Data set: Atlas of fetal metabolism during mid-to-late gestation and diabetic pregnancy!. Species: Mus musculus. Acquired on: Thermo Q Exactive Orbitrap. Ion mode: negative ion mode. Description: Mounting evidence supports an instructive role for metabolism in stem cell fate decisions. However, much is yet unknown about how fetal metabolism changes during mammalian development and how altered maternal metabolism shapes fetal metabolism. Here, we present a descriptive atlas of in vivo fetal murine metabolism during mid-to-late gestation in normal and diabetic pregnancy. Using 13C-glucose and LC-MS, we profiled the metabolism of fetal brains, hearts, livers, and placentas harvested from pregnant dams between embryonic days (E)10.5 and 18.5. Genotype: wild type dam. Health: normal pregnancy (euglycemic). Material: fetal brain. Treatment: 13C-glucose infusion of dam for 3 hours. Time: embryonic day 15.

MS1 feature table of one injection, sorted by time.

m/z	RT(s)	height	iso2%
182.9954	356	7.3e4	-
336.8974	356	4.6e4	-
216.0863	356	4.5e4	-
594.2084	356	3.9e4	-
180.1298	356	3.7e4	-
118.0679	356	3.6e4	-
218.0213	356	3.5e4	-
95.0037	356	3.0e4	-
94.9912	356	3.0e4	-
371.1081	356	3.0e4	-
312.1190	356	2.8e4	-
308.0119	356	2.7e4	-
201.0756	356	2.6e4	-
115.0515	356	2.6e4	-
306.0828	356	2.4e4	-
277.0854	356	2.4e4	-
118.0212	356	2.2e4	-
172.0452	356	1.9e4	-
94.9822	356	1.9e4	-
406.9012	356	1.9e4	-
400.0902	356	1.8e4	-
241.0931	356	1.7e4	-
352.0332	356	1.7e4	-
257.9236	356	1.3e4	-
348.0858	359	2.1e5	22
354.0306	359	2.1e5	-
372.0923	359	1.5e5	-
229.0471	359	8.1e4	-
242.0400	359	7.9e4	-
354.0820	359	7.9e4	-
194.9045	359	7.5e4	-
114.0407	359	7.4e4	-
135.0445	359	7.2e4	-
116.9270	359	6.8e4	-
405.1029	359	6.1e4	-
413.1350	359	5.9e4	-
166.0165	359	4.9e4	-
114.0504	359	4.1e4	-
238.0062	359	3.7e4	-
399.0953	359	3.7e4	-
182.9737	359	3.5e4	-
235.9525	359	3.5e4	-
217.1180	359	3.3e4	-
347.0244	359	3.2e4	-
362.0766	359	3.0e4	-
333.0112	359	2.8e4	-
317.1108	359	2.8e4	-
315.9833	359	2.7e4	-
163.0386	359	2.7e4	-
178.0531	359	2.6e4	-
114.0599	359	2.5e4	-
129.0372	359	2.5e4	-
164.9536	359	2.4e4	-
339.0924	359	2.2e4	-
162.0393	359	2.1e4	-
170.0809	359	2.1e4	-
362.9682	359	2.1e4	-
377.1551	359	2.0e4	-
174.0759	359	1.7e4	-
114.9565	359	1.7e4	-
114.0619	359	1.5e4	-
132.0287	362	1.8e5	-
295.0831	362	1.7e5	-
334.9903	362	1.7e5	-
308.9941	362	1.5e5	-
239.0026	362	1.5e5	-
316.9797	362	1.1e5	-
211.0381	362	9.8e4	-
252.0650	362	9.1e4	-
114.0687	362	7.0e4	-
114.0227	362	6.4e4	-
167.0118	362	6.4e4	-
135.0220	362	6.3e4	-
333.9940	362	5.2e4	-
282.0835	362	4.8e4	-
369.0974	362	4.4e4	-
294.0869	362	4.0e4	-
180.0003	362	2.8e4	-
378.1028	362	2.7e4	-
324.0561	362	2.5e4	-
152.5332	362	2.3e4	-
180.5338	362	2.2e4	-
255.0344	362	1.9e4	-
158.1254	362	1.8e4	-
232.0929	362	1.7e4	-
273.0278	365	1.0e5	-
159.0760	365	1.0e5	-
182.9375	365	9.9e4	-
135.0125	365	8.2e4	-
135.0711	365	7.5e4	-
182.8993	365	6.5e4	-
134.9880	365	5.8e4	-
338.0026	365	3.9e4	-
331.0695	365	3.7e4	-
137.0260	365	3.2e4	-
330.0660	365	3.1e4	-
290.0872	365	2.5e4	-
156.0765	365	2.3e4	-
166.0769	365	2.2e4	-
184.8953	365	2.1e4	-
135.0393	365	1.9e4	-
137.9851	365	1.7e4	-
341.1705	369	1.9e5	-
141.0654	369	7.5e4	-
236.0765	369	5.7e4	-
220.0814	369	5.5e4	-
363.1526	369	4.8e4	-
356.0644	369	4.7e4	-
339.1910	369	4.3e4	-
329.0611	369	3.2e4	-
160.0600	369	2.8e4	-
207.0330	369	2.2e4	-
159.0396	369	2.1e4	-
93.0331	369	1.4e4	-
76.9685	372	1.3e5	-
245.1133	372	1.1e5	-
355.0507	372	8.0e4	-
362.1015	372	6.4e4	-
175.0712	372	4.7e4	-
361.1241	372	4.0e4	-
120.0651	372	3.6e4	-
238.0494	372	3.0e4	-
290.0603	372	2.9e4	-
502.2753	372	2.7e4	-
144.0651	372	2.7e4	-
193.0341	372	2.6e4	-
479.0772	372	2.1e4	-
160.0236	372	2.1e4	-
74.9923	372	1.7e4	-
411.1397	372	1.5e4	-
103.0022	375	2.1e5	-
73.0280	375	1.3e5	-
365.1188	375	1.3e5	-
141.0154	375	1.1e5	-
347.1084	375	9.5e4	-
262.1288	375	8.5e4	-
203.1026	375	8.2e4	-
287.0574	375	5.1e4	-
347.0571	375	5.0e4	-
191.0548	375	3.3e4	-
364.1347	375	3.2e4	-
204.0866	375	3.0e4	-
161.0554	375	2.5e4	-
175.0235	375	2.1e4	-
216.0138	375	2.1e4	-
209.0655	375	2.0e4	-
291.0644	375	2.0e4	-
297.1057	375	1.3e4	-
158.1172	378	1.9e5	-
309.0454	378	1.7e5	-
99.0436	378	1.3e5	-
137.0326	378	9.5e4	-
326.0717	378	8.9e4	-
185.0054	378	8.5e4	-
325.0399	378	7.7e4	-
160.0964	378	7.1e4	-
173.0810	378	5.1e4	-
195.0737	378	4.5e4	-
225.0368	378	4.3e4	-
178.1073	378	3.9e4	-
154.0164	378	3.8e4	-
206.1020	378	3.3e4	-
184.9516	378	3.2e4	-
381.2228	378	3.1e4	-
334.1970	378	3.0e4	-
94.9891	378	2.9e4	-
224.9981	378	2.7e4	-
201.1234	378	2.4e4	-
356.1187	378	2.1e4	-
290.0682	378	2.0e4	-
345.0663	378	1.8e4	-
174.0394	381	1.7e5	-
279.0519	381	1.5e5	-
134.9863	381	1.0e5	-
315.0919	381	8.2e4	-
345.1025	381	7.6e4	-
437.0685	381	5.8e4	-
335.0496	381	4.6e4	-
197.0210	381	4.1e4	-
296.1340	381	3.7e4	-
278.0554	381	3.3e4	-
406.1469	381	2.9e4	-
157.0103	381	2.9e4	-
353.0885	381	2.3e4	-
230.9852	381	1.7e4	-
303.0573	384	1.8e5	-
323.0778	384	7.1e4	-
267.0243	384	5.0e4	-
178.0705	384	2.7e4	-
284.1241	384	1.8e4	-
293.0692	384	1.6e4	-
307.0660	388	1.6e5	-
146.0807	388	1.0e5	-
359.0469	388	1.0e5	-
142.9157	388	7.1e4	-
140.9178	388	6.7e4	-
252.9344	388	6.6e4	-
254.9323	388	6.5e4	-
377.0573	388	3.8e4	-
211.0823	388	2.8e4	-
298.0227	388	2.7e4	-
335.0414	388	2.0e4	-
357.0310	388	1.9e4	-
253.2163	388	1.6e4	-
346.1165	388	1.4e4	-
196.0732	391	2.2e5	-
80.9153	391	1.4e5	-
205.0364	391	1.2e5	-
78.9174	391	1.2e5	-
411.0809	391	9.0e4	-
198.0702	391	7.4e4	-
258.9814	391	6.1e4	-
269.9610	391	5.6e4	-
260.9794	391	5.2e4	-
282.1185	391	5.0e4	-
192.9870	391	3.6e4	-
303.0009	391	3.2e4	-
252.0538	391	2.4e4	-
199.8037	394	2.1e5	-
162.8376	394	1.8e5	-
160.8405	394	1.6e5	-
252.8831	394	8.8e4	-
134.8932	394	7.6e4	-
312.9073	394	6.5e4	-
330.9177	394	6.2e4	-
357.0663	394	6.1e4	-
164.8347	394	5.7e4	-
132.8664	394	5.7e4	-
271.9590	394	5.4e4	-
224.0116	394	4.7e4	-
272.0536	394	4.6e4	-
255.8213	394	4.5e4	-
218.0419	394	4.3e4	-
201.8007	394	3.9e4	-
96.9935	394	3.9e4	-
134.8635	394	3.8e4	-
159.5409	394	3.5e4	-
170.8319	394	2.8e4	-
246.9606	394	2.5e4	-
180.0585	394	2.3e4	-
223.0490	394	2.2e4	-
268.9295	394	2.1e4	-
92.9265	397	9.9e4	-
94.9235	397	7.6e4	-
239.1140	397	5.6e4	-
165.0327	397	5.0e4	-
96.9786	397	3.7e4	-
342.0731	397	3.4e4	-
96.9426	397	3.3e4	-
314.9044	397	3.1e4	-
188.0664	397	2.9e4	-
74.9604	397	2.8e4	-
330.0598	397	2.4e4	-
96.9710	397	2.0e4	-
283.0291	397	1.6e4	-
254.8811	400	1.1e5	-
226.9569	400	7.8e4	-
364.9836	400	7.6e4	-
221.0515	400	5.8e4	-
227.0309	400	5.7e4	-
299.9916	400	5.5e4	-
304.0149	400	4.3e4	-
572.0776	400	4.1e4	-
369.0836	400	3.0e4	-
139.9830	400	2.8e4	-
191.0659	400	2.0e4	-
290.0873	404	2.2e5	-
286.9111	404	1.8e5	-
348.0860	404	1.7e5	-
326.0637	404	1.3e5	-
305.0439	404	1.1e5	-
209.9329	404	1.1e5	-
288.9082	404	9.7e4	-
372.9694	404	9.2e4	-
280.1028	404	9.1e4	-
260.9970	404	8.9e4	-
262.9950	404	8.8e4	-
227.0851	404	8.4e4	-
182.9560	404	8.1e4	-
132.0651	404	7.9e4	-
325.0935	404	6.5e4	-
226.9836	404	6.2e4	-
90.9698	404	5.6e4	-
390.9802	404	5.1e4	-
118.0136	404	5.0e4	-
196.0636	404	4.1e4	-
382.9942	404	3.8e4	-
286.1230	404	3.8e4	-
379.0145	404	3.7e4	-
250.0922	404	3.0e4	-
346.0065	404	3.0e4	-
371.9732	404	2.7e4	-
269.0139	404	2.7e4	-
129.0567	404	2.6e4	-
170.9955	407	2.2e5	-
381.0298	407	2.0e5	-
118.0631	407	1.9e5	-
144.0049	407	1.9e5	-
185.0111	407	1.9e5	-
294.9924	407	1.8e5	-
187.0905	407	1.5e5	-
225.0643	407	1.5e5	-
178.0053	407	1.3e5	-
244.0220	407	1.2e5	-
192.0500	407	1.1e5	-
131.0447	407	1.0e5	-
344.0740	407	9.1e4	-
220.0571	407	8.9e4	-
318.0112	407	8.1e4	-
321.0476	407	7.8e4	-
317.0487	407	6.7e4	-
363.0214	407	6.7e4	-
371.1349	407	6.6e4	-
245.0061	407	6.5e4	-
311.1078	407	6.3e4	-
381.0832	407	6.1e4	-
418.1108	407	5.9e4	-
285.0447	407	5.7e4	-
203.1027	407	5.5e4	-
232.9235	407	4.8e4	-
263.0876	407	4.8e4	-
262.0732	407	4.7e4	-
184.0805	407	4.6e4	-
314.1350	407	4.4e4	-
246.0190	407	4.4e4	-
293.9963	407	4.1e4	-
174.0071	407	4.1e4	-
373.0975	407	4.0e4	-
214.9953	407	4.0e4	-
313.0031	407	3.6e4	-
222.0641	407	3.1e4	-
229.0297	407	2.5e4	-
308.1145	410	2.1e5	-
74.0233	410	1.9e5	-
195.0191	410	1.8e5	-
87.0072	410	1.7e5	-
146.0443	410	1.7e5	-
395.0110	410	1.6e5	-
247.0396	410	1.5e5	-
256.0487	410	1.4e5	-
300.0010	410	1.3e5	-
158.0421	410	1.2e5	-
195.0095	410	1.2e5	-
306.1492	410	1.2e5	-
369.0149	410	1.1e5	-
329.1375	410	1.0e5	-
195.0567	410	9.7e4	-
384.1184	410	8.6e4	-
300.1193	410	8.4e4	-
245.0941	410	8.3e4	-
321.0961	410	8.2e4	-
274.1765	410	7.8e4	-
210.0324	410	7.6e4	-
140.0702	410	7.5e4	-
184.0601	410	7.5e4	-
119.0466	410	7.3e4	-
247.0494	410	7.2e4	-
391.1346	410	7.2e4	-
114.0293	410	7.0e4	-
270.0280	410	6.8e4	-
227.1025	410	6.6e4	-
298.0760	410	6.1e4	-
344.1087	410	5.9e4	-
249.0558	410	5.5e4	-
140.0314	410	5.1e4	-
318.0627	410	4.3e4	-
202.0318	410	3.9e4	-
227.0891	410	3.7e4	-
72.9916	410	3.3e4	-
176.0551	410	3.1e4	-
94.9690	410	3.0e4	-
187.0711	410	2.9e4	-
128.9787	410	2.7e4	-
158.0295	410	2.4e4	-
218.0307	410	2.3e4	-
187.0598	410	2.3e4	-
139.0055	410	2.3e4	-
309.0930	413	2.3e5	-
381.0710	413	2.2e5	-
377.0006	413	2.2e5	-
401.0558	413	2.0e5	-
399.0935	413	1.9e5	-
431.1027	413	1.5e5	-
328.1237	413	1.4e5	-
391.1081	413	1.3e5	-
119.0334	413	1.1e5	-
298.1133	413	9.3e4	-
449.1131	413	8.0e4	-
177.0391	413	7.6e4	-
377.1290	413	7.3e4	-
209.0655	413	7.1e4	-
198.0600	413	6.9e4	-
201.0699	413	6.7e4	-
118.0669	413	6.3e4	-
405.1240	413	5.9e4	-
376.0041	413	5.9e4	-
405.0870	413	5.6e4	-
429.1506	413	4.5e4	-
229.0829	413	4.1e4	-
191.0377	413	2.6e4	-
